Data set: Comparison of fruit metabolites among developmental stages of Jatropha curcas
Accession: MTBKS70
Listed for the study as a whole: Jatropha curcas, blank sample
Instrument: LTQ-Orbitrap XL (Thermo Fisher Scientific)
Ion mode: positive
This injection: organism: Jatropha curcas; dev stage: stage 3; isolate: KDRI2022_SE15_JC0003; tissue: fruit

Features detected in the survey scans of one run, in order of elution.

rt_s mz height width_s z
29 158.000 7.0e4 44 -
31 416.702 5.6e4 11 -
33 174.034 4.2e4 64 -
38 102.013 3.6e5 9 -
58 102.013 3.8e5 23 -
66 235.169 4.0e4 41 -
68 235.173 4.0e4 10 -
83 132.004 4.7e5 37 1
87 235.176 7.2e4 23 -
93 235.186 8.0e4 53 -
93 235.175 6.2e4 16 -
110 286.238 3.8e4 22 -
112 412.202 6.9e4 44 -
112 158.000 4.2e4 16 -
118 415.950 4.9e4 22 -
128 235.175 6.8e4 26 -
128 158.005 6.8e4 45 -
130 143.040 4.5e5 86 -
134 132.004 3.4e5 26 -
134 535.271 4.3e4 16 -
138 553.261 6.3e4 24 -
140 116.976 8.9e4 133 -
140 235.176 6.3e4 30 -
144 103.112 3.2e5 57 -
150 171.149 4.6e5 36 -
152 103.112 3.9e5 8 -
154 563.832 5.5e4 66 -
156 132.004 2.9e5 22 -
156 235.169 4.1e4 64 -
160 549.266 5.1e4 16 -
164 134.987 3.6e5 139 -
176 235.174 6.5e4 22 -
176 541.615 5.7e4 80 -
182 171.149 4.5e5 89 -
182 235.186 7.0e4 32 -
182 558.585 4.2e4 38 -
194 235.175 7.2e4 46 -
196 415.699 5.7e4 16 -
210 553.929 3.9e4 24 -
214 102.013 1.7e5 26 -
